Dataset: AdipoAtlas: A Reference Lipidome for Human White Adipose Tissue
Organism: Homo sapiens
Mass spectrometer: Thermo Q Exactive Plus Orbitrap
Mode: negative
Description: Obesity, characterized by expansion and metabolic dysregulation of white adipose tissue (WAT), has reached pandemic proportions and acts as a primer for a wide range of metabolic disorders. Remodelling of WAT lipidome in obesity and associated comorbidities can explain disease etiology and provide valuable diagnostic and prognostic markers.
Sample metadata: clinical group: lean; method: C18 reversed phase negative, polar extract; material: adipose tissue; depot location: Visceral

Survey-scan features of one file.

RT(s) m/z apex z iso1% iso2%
30 159.887 3.8e5 - - -
30 224.909 1.8e5 - - -
30 324.846 1.3e5 - - -
30 196.885 1.3e5 - - -
30 161.885 1.2e5 - - -
30 161.884 7.7e4 - - -
30 255.233 5.8e4 - - -
30 281.248 5.0e4 - - -
31 628.719 1.2e6 1 14 31
31 180.900 1.2e6 1 3 28
31 207.918 1.2e6 - - -
31 340.854 9.3e5 - - -
31 103.920 9.0e5 - - -
31 187.942 9.0e5 - - -
31 321.872 8.2e5 - - -
31 264.874 7.7e5 - - -
31 249.978 7.2e5 1 5 -
31 136.910 6.9e5 - - -
31 163.929 6.6e5 - - -
31 103.949 6.4e5 - - -
31 406.793 6.3e5 - - -
31 100.905 6.2e5 - - -
31 280.869 5.9e5 - - -
31 101.952 5.4e5 - - -
31 333.859 5.2e5 - - -
31 309.864 5.1e5 - - -
31 305.860 4.4e5 - - -
31 260.863 4.3e5 - - -
31 203.937 4.1e5 - - -
31 453.786 3.9e5 - - -
31 100.904 3.9e5 - - -
31 240.911 3.5e5 - - -
31 148.919 3.5e5 - - -
31 145.931 3.4e5 - - -
31 626.724 3.4e5 1 60 -
31 394.793 3.2e5 - - -
31 324.834 3.2e5 - - -
31 486.784 3.0e5 - - -
31 472.760 2.7e5 - - -
31 138.907 2.7e5 - - -
31 163.941 2.6e5 - - -
31 339.857 2.6e5 - - -
31 422.788 2.5e5 - - -
31 774.649 2.5e5 - - -
31 352.853 2.5e5 - - -
31 340.835 2.5e5 - - -
31 698.654 2.4e5 1 51 -
31 421.797 2.3e5 - - -
31 194.924 2.2e5 - - -
31 846.579 2.2e5 1 30 35
31 332.868 2.1e5 - - -
31 586.709 2.1e5 - - -
31 348.859 2.0e5 - - -
31 290.873 2.0e5 - - -
31 312.860 1.9e5 - - -
31 278.853 1.9e5 - - -
31 294.869 1.8e5 - - -
31 232.932 1.8e5 - - -
31 333.866 1.8e5 - - -
31 386.841 1.8e5 - - -
31 438.835 1.7e5 - - -
31 412.784 1.7e5 - - -
31 499.779 1.7e5 - - -
31 104.929 1.6e5 - - -
31 351.853 1.6e5 - - -
31 263.866 1.6e5 - - -
31 316.870 1.5e5 - - -
31 104.928 1.5e5 - - -
31 263.858 1.4e5 - - -
31 205.936 1.3e5 - - -
31 150.934 1.2e5 - - -
31 776.650 1.2e5 - - -
31 245.984 1.1e5 - - -
31 157.931 1.1e5 - - -
31 342.852 1.1e5 - - -
31 451.791 1.0e5 - - -
31 599.716 1.0e5 - - -
31 478.798 1.0e5 - - -
31 311.862 9.9e4 - - -
31 327.830 9.5e4 - - -
31 161.926 9.3e4 - - -
31 479.796 9.3e4 - - -
31 474.757 9.3e4 - - -
31 159.947 9.3e4 - - -
31 162.933 9.1e4 - - -
31 247.983 8.7e4 - - -
31 229.937 8.5e4 - - -
31 279.861 8.4e4 - - -
31 304.869 8.1e4 - - -
31 278.873 8.0e4 - - -
31 298.856 7.7e4 - - -
31 179.936 7.7e4 - - -
31 149.937 7.6e4 - - -
31 210.876 7.4e4 - - -
31 205.923 7.2e4 - - -
31 105.936 6.9e4 - - -
31 172.958 6.6e4 - - -
31 304.873 6.4e4 - - -
31 802.573 5.7e4 - - -
31 296.864 5.4e4 - - -
31 119.939 4.1e4 - - -
31 550.777 4.1e4 - - -
31 185.118 3.9e4 - - -
31 552.723 9.5e5 1 42 -
31 143.939 8.3e5 - - -
31 700.649 7.0e5 1 21 25
31 325.854 6.2e5 - - -
31 350.911 5.6e5 - - -
31 434.757 4.6e5 - - -
31 672.654 3.6e5 1 27 25
31 436.755 2.8e5 - - -
31 498.784 2.4e5 - - -
31 142.896 2.3e5 - - -
31 239.903 1.8e5 - - -
31 444.786 1.8e5 - - -
31 918.509 1.8e5 - - -
31 407.791 1.7e5 - - -
31 250.858 1.7e5 - - -
31 804.569 1.6e5 - - -
31 362.875 1.4e5 - - -
31 670.659 1.4e5 - - -
31 772.579 1.3e5 - - -
31 118.041 1.3e5 - - -
31 349.867 1.2e5 - - -
31 658.638 1.2e5 - - -
31 550.728 1.2e5 - - -
31 479.711 1.1e5 - - -
31 143.952 1.1e5 - - -
31 362.754 1.0e5 - - -
31 162.878 9.6e4 - - -
31 344.853 9.5e4 - - -
31 254.866 8.8e4 - - -
31 551.726 8.6e4 - - -
31 282.840 7.9e4 - - -
31 571.709 7.1e4 - - -
31 632.715 6.7e4 - - -
31 470.765 6.0e4 - - -
31 494.789 5.5e4 - - -
31 479.789 4.9e4 - - -
31 150.002 4.7e4 - - -
31 318.855 4.7e4 - - -
31 770.583 4.5e4 - - -
31 542.695 4.4e4 - - -
31 143.108 4.0e4 - - -
31 135.045 4.0e4 - - -
32 121.029 3.5e5 1 12 -
32 115.040 2.6e5 - - -
32 134.988 1.7e5 - - -
32 558.714 1.5e5 - - -
32 626.648 1.1e5 - - -
32 164.842 1.1e5 - - -
32 323.859 8.2e4 - - -
32 1064.439 8.0e4 - - -
32 288.827 8.0e4 - - -
32 279.848 6.2e4 - - -
32 138.020 6.1e4 - - -
32 425.778 5.6e4 - - -
32 163.004 5.2e4 - - -
32 496.788 4.9e4 - - -
32 414.799 4.6e4 - - -
32 914.567 4.5e4 - - -
32 386.760 4.5e4 - - -
32 155.071 4.5e4 - - -
32 346.850 4.4e4 - - -
32 622.706 4.5e5 1 16 -
32 226.054 2.0e5 - - -
32 123.009 1.6e5 - - -
32 398.760 1.5e5 - - -
32 152.978 1.4e5 - - -
32 544.690 1.3e5 - - -
32 768.636 1.2e5 - - -
32 157.087 1.2e5 - - -
32 916.513 9.3e4 - - -
32 442.794 9.1e4 - - -
32 124.004 8.3e4 - - -
32 316.858 6.7e4 - - -
32 684.676 6.7e4 - - -
32 137.024 6.6e4 - - -
32 522.768 6.2e4 - - -
32 986.496 5.6e4 - - -
32 770.637 5.1e4 - - -
32 400.757 5.1e4 - - -
32 127.040 4.9e4 - - -
32 139.897 4.3e4 - - -
32 654.696 4.2e4 - - -
33 298.835 5.0e5 1 6 36
33 198.803 2.3e5 - - -
33 492.771 1.4e5 - - -
33 620.711 1.1e5 - - -
33 414.755 5.9e4 - - -
33 546.688 5.6e4 - - -
33 111.009 5.1e4 - - -
33 112.004 4.9e4 - - -
33 612.747 1.3e5 - - -
33 296.840 6.5e4 - - -
34 228.070 6.0e5 - - -
34 150.983 3.1e5 - - -
34 252.829 1.6e5 - - -
34 474.780 1.5e5 1 40 -
34 624.707 1.1e5 - - -
